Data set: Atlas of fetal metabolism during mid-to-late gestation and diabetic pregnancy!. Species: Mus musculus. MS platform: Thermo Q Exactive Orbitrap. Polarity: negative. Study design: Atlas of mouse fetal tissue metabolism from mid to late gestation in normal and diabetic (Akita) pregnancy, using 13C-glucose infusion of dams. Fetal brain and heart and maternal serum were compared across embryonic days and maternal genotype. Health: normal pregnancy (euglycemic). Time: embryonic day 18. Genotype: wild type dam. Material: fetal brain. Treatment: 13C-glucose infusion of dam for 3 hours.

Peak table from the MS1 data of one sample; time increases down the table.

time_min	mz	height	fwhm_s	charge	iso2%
0.43	166.0594	2.3e4	77	-	-
0.43	166.0812	1.0e4	24	-	-
0.43	88.0468	8.5e3	34	-	-
0.54	184.9884	1.9e4	20	-	-
0.60	182.9296	2.2e4	17	-	-
0.71	94.9912	1.1e4	51	-	-
0.77	167.0519	2.5e4	24	-	-
0.83	99.0067	9.5e3	40	-	-
0.89	182.9807	1.9e4	34	-	-
0.89	182.9422	9.1e3	24	-	-
0.94	166.0761	2.6e4	65	-	-
1.11	182.9297	3.4e4	34	-	-
1.17	167.0520	2.7e4	27	-	-
1.28	182.9556	7.5e4	20	-	-
1.28	106.0393	3.5e4	10	-	-
1.28	166.0641	1.7e4	34	-	-
1.28	166.1099	1.6e4	24	-	-
1.28	185.0264	1.5e4	14	-	-
1.39	810.5251	1.9e5	12	-	-
1.39	865.4976	1.4e5	15	-	-
1.39	832.5085	1.2e5	18	-	-
1.39	182.9792	3.4e4	19	-	-
1.44	788.5139	2.0e5	21	1	-
1.44	882.5235	1.7e5	15	-	-
1.44	857.5141	1.3e5	24	-	-
1.44	367.3559	1.2e5	15	-	-
1.44	806.4941	8.3e4	12	-	-
1.44	395.3871	8.0e4	12	-	-
1.44	470.2540	7.2e4	24	-	-
1.44	773.5321	7.0e4	24	-	-
1.44	716.5192	6.7e4	27	-	-
1.44	88.1720	6.5e4	18	-	-
1.44	326.1448	6.0e4	27	-	-
1.44	121.3206	4.7e4	21	-	-
1.49	293.1771	1.8e5	21	-	-
1.49	864.5347	1.8e5	27	1	-
1.49	305.2466	1.6e5	27	-	-
1.49	311.2939	1.6e5	24	-	-
1.49	485.2429	1.4e5	12	-	-
1.49	814.5192	1.4e5	27	-	-
1.49	313.0771	1.3e5	21	-	-
1.49	91.1754	1.0e5	15	-	-
1.49	359.1431	1.0e5	24	-	-
1.49	368.2606	9.7e4	27	-	-
1.49	722.5092	9.1e4	21	-	-
1.49	760.4859	9.0e4	18	-	-
1.49	309.1725	8.7e4	15	-	-
1.49	772.5245	8.6e4	18	-	-
1.49	431.1350	8.5e4	35	-	-
1.49	637.3029	8.1e4	12	-	-
1.49	774.5406	7.9e4	12	-	-
1.49	297.2778	7.8e4	29	-	-
1.49	329.2482	7.7e4	29	-	-
1.49	838.5188	7.5e4	35	1	-
1.49	331.2628	6.5e4	27	-	-
1.49	353.1976	5.9e4	18	-	-
1.49	223.0268	4.7e4	15	-	-
1.49	91.2863	4.4e4	18	-	-
1.54	267.0910	2.0e5	12	-	-
1.54	279.2322	1.9e5	18	-	-
1.54	227.1082	1.8e5	15	-	-
1.54	335.1508	1.8e5	21	-	-
1.54	357.2988	1.8e5	29	1	-
1.54	88.0610	1.7e5	24	-	-
1.54	91.2425	1.3e5	15	-	-
1.54	555.2696	1.3e5	24	-	-
1.54	894.5802	1.3e5	21	1	-
1.54	508.4701	8.4e4	18	-	-
1.54	295.1216	8.4e4	21	-	-
1.54	343.1566	8.0e4	18	-	-
1.54	336.3257	7.0e4	27	-	-
1.54	373.1673	6.7e4	12	-	-
1.54	361.1399	6.0e4	12	-	-
1.54	87.8369	5.9e4	21	-	-
1.54	90.9515	5.9e4	27	-	-
1.54	183.0093	5.7e4	15	-	-
1.54	509.2853	5.6e4	24	-	-
1.54	344.2786	5.5e4	29	-	-
1.54	91.2870	5.5e4	27	-	-
1.54	391.2465	5.1e4	29	-	-
1.54	84.9462	5.0e4	27	-	-
1.54	182.8959	4.9e4	24	-	-
1.59	298.2368	2.0e5	21	-	-
1.59	241.1794	1.8e5	15	-	-
1.59	271.2263	1.7e5	15	-	-
1.59	255.2456	1.6e5	27	-	-
1.59	280.3015	1.5e5	27	-	-
1.59	285.2205	1.3e5	21	-	-
1.59	322.2370	1.2e5	24	-	-
1.59	278.2971	1.2e5	18	-	-
1.59	197.1528	1.1e5	12	-	-
1.59	291.1225	1.1e5	24	-	-
1.59	299.2571	1.0e5	18	-	-
1.59	329.2678	1.0e5	29	-	-
1.59	763.5569	9.9e4	36	-	-
1.59	270.2066	9.4e4	18	-	-
1.59	341.2679	9.1e4	15	-	-
1.59	225.1846	8.9e4	18	-	-
1.59	421.2238	8.1e4	24	-	-
1.59	255.1950	7.5e4	21	-	-
1.59	294.2791	7.3e4	26	-	-
1.59	340.2833	6.2e4	24	-	-
1.59	85.1702	5.5e4	21	-	-
1.59	463.1627	5.0e4	18	-	-
1.59	70.8157	4.0e4	18	-	-
1.59	401.2881	3.9e4	24	-	-
1.64	281.3186	1.9e5	15	-	-
1.64	385.1636	1.7e5	21	-	-
1.64	227.2188	1.4e5	21	-	-
1.64	341.2783	1.4e5	30	-	-
1.64	145.0487	1.2e5	21	-	-
1.64	250.0741	1.2e5	15	-	-
1.64	183.1372	1.2e5	15	-	-
1.64	524.2948	1.1e5	12	-	-
1.64	815.5225	8.6e4	35	-	-
1.64	70.3166	7.9e4	27	-	-
1.64	243.1950	7.0e4	15	-	-
1.64	462.2967	6.2e4	18	-	-
1.64	250.1431	5.8e4	36	-	-
1.64	239.1998	5.7e4	18	-	-
1.64	283.1904	5.2e4	15	-	-
1.64	323.2316	5.1e4	21	-	-
1.64	427.3183	4.5e4	21	-	-
1.69	265.1066	1.9e5	21	-	-
1.69	308.2219	1.7e5	24	-	-
1.69	255.1853	1.6e5	29	-	-
1.69	280.2021	1.5e5	32	-	-
1.69	169.1215	1.5e5	30	-	-
1.69	253.1431	1.4e5	18	-	-
1.69	211.1321	1.3e5	18	-	-
1.69	269.1382	1.2e5	27	-	-
1.69	323.2685	1.0e5	21	-	-
1.69	464.3119	8.7e4	18	-	-
1.69	99.0797	8.3e4	15	-	-
1.69	299.1472	6.5e4	26	-	-
1.69	248.0788	6.5e4	42	-	-
1.69	540.3271	6.4e4	18	-	-
1.69	384.3093	6.4e4	18	-	-
1.69	421.1524	5.8e4	21	-	-
1.69	255.1587	5.2e4	27	-	-
1.74	478.2907	2.0e5	21	1	-
1.74	280.2331	1.6e5	35	-	-
1.74	500.2751	1.3e5	24	-	-
1.74	326.2321	1.3e5	21	-	-
1.74	436.2806	1.3e5	21	-	-
1.74	599.3168	1.1e5	27	-	-
1.74	278.1957	1.0e5	21	-	-
1.74	401.1582	9.7e4	24	-	-
1.74	604.3221	9.2e4	15	-	-
1.74	252.2315	8.4e4	18	-	-
1.74	241.1428	7.9e4	24	-	-
1.74	213.1479	5.6e4	21	-	-
1.74	239.1275	4.0e4	27	-	-
1.79	185.1164	1.7e5	32	-	-
1.79	280.2973	1.7e5	12	-	-
1.79	187.1321	1.6e5	21	-	-
1.79	243.1585	1.5e5	21	-	-
1.79	242.1748	1.4e5	15	-	-
1.79	148.9507	1.3e5	18	-	-
1.79	467.1572	1.1e5	12	-	-
1.79	283.2713	8.4e4	12	-	-
1.79	155.0694	6.1e4	27	-	-
1.79	184.1325	5.8e4	21	-	-
1.79	210.1482	5.6e4	12	-	-
1.79	200.0912	4.2e4	21	-	-
1.79	110.0229	3.2e4	37	-	-
1.84	465.1418	1.6e5	15	-	-
1.84	528.2906	1.4e5	21	-	-
1.84	409.2337	1.2e5	21	-	-
1.84	243.1697	1.2e5	15	-	-
1.84	257.1381	1.1e5	18	-	-
1.84	99.0434	5.1e4	21	-	-
1.84	391.2833	4.7e4	12	-	-
1.84	203.1273	3.5e4	27	-	-
1.84	151.0382	3.1e4	50	-	-
1.88	201.1114	1.9e5	18	-	-
1.88	227.1760	1.3e5	33	-	-
1.88	917.4731	1.1e5	18	2	-
1.88	213.1116	7.0e4	24	-	-
1.88	259.1532	6.7e4	24	-	-
1.88	227.1273	6.6e4	24	-	-
1.88	182.9905	5.5e4	40	-	-
1.93	173.1165	1.9e5	18	-	-
1.93	229.1541	1.7e5	9	-	-
1.93	127.0746	1.4e5	15	-	-
1.93	222.0424	1.3e5	12	-	-
1.93	145.0851	1.2e5	15	-	-
1.93	246.0789	1.0e5	18	-	-
1.93	188.0369	9.0e4	9	-	-
1.93	175.0958	6.7e4	12	-	-
1.93	241.1064	6.7e4	18	-	-
1.93	903.4575	4.9e4	18	-	-
1.93	197.0802	4.8e4	27	-	-
1.93	164.9763	4.6e4	12	-	-
1.93	377.2671	4.2e4	12	-	-
1.98	187.0957	1.3e5	15	-	-
1.98	185.0801	1.1e5	15	-	-
1.98	169.0852	1.1e5	27	-	-
1.98	308.1153	9.4e4	9	-	-
1.98	218.0476	9.3e4	12	-	-
1.98	211.0959	8.6e4	21	-	-
1.98	243.1220	8.4e4	15	-	-
1.98	165.0903	7.2e4	15	-	-
1.98	229.1066	6.5e4	12	-	-
1.98	200.1274	6.4e4	27	-	-
1.98	205.1064	5.9e4	12	-	-
1.98	287.1480	5.4e4	15	-	-
1.98	227.0910	5.1e4	31	-	-
1.98	245.1376	5.0e4	21	-	-
1.98	213.0759	4.7e4	43	-	-
1.98	237.1325	4.4e4	22	-	-
1.98	243.0858	4.3e4	34	-	-
1.98	231.1220	4.1e4	21	-	-
1.98	216.0860	3.5e4	16	-	-
1.98	186.0752	3.5e4	46	-	-
1.98	269.1018	3.0e4	28	-	-
1.98	231.0857	3.0e4	25	-	-
2.03	264.0897	1.4e5	32	-	-
2.03	248.0947	1.4e5	9	-	-
2.03	192.0648	1.3e5	13	-	-
2.03	222.0247	1.2e5	9	-	-
2.03	173.0801	1.1e5	34	-	-
2.03	140.0698	1.0e5	40	-	-
2.03	184.0596	9.6e4	46	-	-
2.03	226.1068	9.1e4	15	-	-
2.03	273.0902	8.9e4	19	-	-
2.03	215.0908	8.5e4	34	-	-
2.03	201.1228	6.8e4	40	-	-
2.03	233.1012	6.4e4	15	-	-
2.03	201.0751	6.0e4	75	-	-
2.03	227.1384	5.4e4	19	-	-
2.03	299.1121	5.2e4	19	-	-
2.03	237.0423	5.1e4	13	-	-
2.03	310.1277	5.0e4	19	-	-
2.03	170.0804	4.3e4	41	-	-
2.03	244.1174	3.9e4	34	-	-
2.09	116.9267	1.7e5	28	-	-
2.09	113.0226	1.5e5	38	-	-
2.09	184.9313	2.4e4	128	-	-
2.09	168.0565	2.2e4	267	-	-
2.09	876.5172	2.2e4	41	-	-
2.14	253.0848	4.8e4	242	-	-
2.14	156.0647	4.3e4	78	-	-
2.14	185.0433	2.3e4	258	-	-
2.20	186.1117	1.7e5	57	-	-
2.20	178.0491	1.5e5	41	-	-
2.20	179.0097	1.5e5	22	-	-
2.20	118.0491	7.6e4	63	-	-
2.20	242.0056	6.6e4	19	-	-
2.20	158.0803	6.5e4	48	-	-
2.20	126.0001	2.1e4	31	-	-
2.20	103.0747	1.8e4	13	-	-
2.20	154.0351	1.6e4	70	-	-
2.25	91.0203	1.4e5	44	-	-
2.25	149.0258	6.5e4	41	-	-
2.25	139.0052	5.5e4	84	-	-
2.25	189.0748	3.0e4	63	-	-
2.25	200.0371	2.9e4	35	-	-
2.25	165.9773	2.5e4	12	-	-
2.25	86.0230	1.8e4	131	-	-
2.25	307.1646	1.6e4	74	-	-
2.25	380.1840	1.4e4	16	-	-
2.30	121.0226	6.4e4	9	-	-
2.30	121.0334	5.7e4	22	-	-
2.30	188.0333	3.6e4	41	-	-
2.30	231.1334	3.5e4	51	-	-
2.30	121.0189	2.5e4	35	-	-
2.30	121.0359	1.9e4	38	-	-
2.30	160.9475	1.6e4	105	-	-
2.30	275.1021	1.5e4	41	-	-
2.30	128.0699	1.3e4	87	-	-
2.35	296.0805	6.8e4	35	-	-
2.35	184.9662	5.9e4	47	-	-
2.35	103.9184	3.0e4	25	-	-
2.35	77.0377	2.6e4	35	-	-
2.35	184.9506	2.6e4	35	-	-
2.35	182.8984	2.1e4	28	-	-
2.35	253.0791	1.9e4	70	-	-
2.35	187.1149	1.7e4	51	-	-
2.35	206.1380	1.3e4	19	-	-
2.40	121.0417	9.8e4	19	-	-
2.40	121.0316	6.3e4	22	-	-
2.40	120.9927	5.9e4	16	-	-
2.40	121.0112	5.0e4	19	-	-
2.40	121.0089	3.8e4	19	-	-
2.40	203.0909	3.7e4	60	-	-
2.40	127.0495	3.5e4	44	-	-
2.40	106.9419	3.5e4	38	-	-
2.40	182.9292	3.0e4	57	-	-
2.40	252.0356	1.3e4	19	-	-
2.40	342.1326	1.1e4	32	-	-
2.46	188.9845	8.3e4	16	-	-
2.46	232.1174	4.0e4	51	-	-
2.46	183.0644	2.4e4	25	-	-
2.46	134.8632	2.2e4	25	-	-
2.46	80.0101	2.1e4	211	-	-
2.46	125.8977	2.0e4	26	-	-
2.46	174.0213	1.9e4	38	-	-
2.46	171.1121	1.5e4	28	-	-
2.46	133.0852	1.3e4	38	-	-
2.46	142.0855	1.3e4	54	-	-
2.51	121.0385	9.4e4	13	-	-
2.51	182.9345	6.6e4	113	-	-
2.51	304.0768	6.5e4	32	-	-
2.51	123.9003	6.4e4	32	-	-
2.51	121.0324	6.4e4	35	-	-
2.51	277.0581	5.7e4	29	-	-
2.51	411.1861	5.7e4	32	-	-
2.51	105.9342	3.9e4	45	-	-
2.51	132.8660	3.8e4	28	-	-
2.51	166.0598	2.2e4	38	-	-
2.51	279.0551	1.9e4	22	-	-
2.51	107.9324	1.5e4	22	-	-
2.51	382.2044	1.2e4	41	-	-
2.56	130.9293	6.2e4	35	-	-
2.56	114.9345	4.3e4	32	-	-
2.56	257.0763	2.6e4	29	-	-
2.56	206.9481	2.1e4	77	-	-
2.56	116.9326	2.1e4	32	-	-
2.56	125.8985	1.9e4	26	-	-
2.56	479.2117	1.7e4	22	-	-
2.56	242.9812	1.6e4	32	-	-
2.56	166.0781	1.2e4	16	-	-
2.61	210.0060	7.8e4	32	-	-
2.61	182.9538	7.5e4	57	-	-
2.61	146.0263	6.6e4	41	-	-
2.61	99.0070	4.1e4	61	-	-
2.61	132.9275	3.3e4	35	-	-
2.61	166.0450	2.4e4	58	-	-
2.61	194.9041	2.3e4	22	-	-
2.61	224.0912	1.4e4	68	-	-
2.61	263.0634	1.4e4	29	-	-
2.61	285.0713	1.3e4	19	-	-
2.61	262.1433	1.2e4	90	-	-
2.61	452.1707	1.2e4	68	-	-
2.67	290.0276	5.2e4	90	-	-
2.67	120.9914	3.8e4	35	-	-
2.67	144.0106	3.2e4	42	-	-
2.67	197.0212	2.8e4	32	-	-
2.67	276.0532	2.3e4	41	-	-
2.67	266.0091	2.2e4	147	-	-
2.67	250.0739	1.3e4	32	-	-
2.67	327.9832	1.1e4	45	-	-
2.72	151.0494	1.3e5	29	-	-
2.72	217.1065	7.3e4	51	-	-
2.72	215.0456	4.0e4	103	-	-
2.72	248.0783	2.4e4	68	-	-
2.72	138.0542	1.9e4	55	-	-
2.72	166.0642	1.8e4	277	-	-
2.72	204.0318	1.7e4	42	-	-
2.72	268.0697	1.4e4	90	-	-
2.72	209.0286	9.8e3	36	-	-
2.77	206.0450	1.8e5	166	-	-
2.77	137.0338	7.3e4	39	-	-
2.77	377.1399	6.2e4	157	-	-
2.77	121.0432	4.0e4	44	-	-
2.77	199.0164	3.7e4	22	-	-
2.77	187.1069	3.6e4	80	-	-
2.77	100.0208	3.4e4	45	-	-
2.77	421.1661	2.7e4	90	-	-
2.77	277.1178	1.2e4	26	-	-
2.77	380.1840	1.2e4	19	-	-
2.77	130.0936	1.1e4	52	-	-
2.77	251.1637	1.1e4	68	-	-
2.83	113.0338	1.5e5	29	-	-
2.83	172.9561	1.4e5	80	-	-
2.83	177.0209	1.2e5	32	-	-
2.83	151.0052	5.9e4	32	-	-
2.83	188.9376	5.8e4	90	-	-
2.83	312.0094	4.4e4	86	-	-
2.83	204.9116	2.6e4	86	-	-
2.83	228.9301	2.5e4	80	-	-
2.83	172.0597	1.9e4	103	-	-
2.83	126.0542	1.7e4	96	-	-
2.83	138.9857	1.4e4	99	-	-
2.83	320.8934	1.4e4	45	-	-
2.83	125.0226	1.3e4	74	-	-
2.83	158.1167	1.2e4	42	-	-
2.83	527.1297	9.7e3	29	-	-
2.88	250.0351	1.5e5	151	-	-
2.88	217.1176	1.0e5	42	-	-
2.88	122.9657	8.1e4	154	-	-
2.88	184.9661	6.0e4	55	-	-
2.88	272.0172	4.0e4	90	-	-
2.88	355.0958	3.8e4	86	-	-
2.88	140.9763	3.4e4	96	-	-
2.88	175.0595	2.4e4	116	-	-
2.88	209.0887	2.3e4	83	-	-
2.88	316.0429	1.8e4	77	-	-
2.88	426.2834	1.8e4	52	-	-
2.88	258.1446	1.7e4	49	-	-
2.88	377.9807	1.6e4	68	-	-
2.88	156.9414	1.5e4	90	-	-
2.88	173.9558	1.4e4	74	-	-
2.93	162.0212	9.0e4	39	-	-
2.93	182.9544	7.4e4	135	-	-
2.93	217.0021	2.6e4	39	-	-
2.93	343.0613	2.2e4	80	-	-
2.93	154.9454	2.0e4	71	-	-
2.93	138.9397	1.9e4	90	-	-
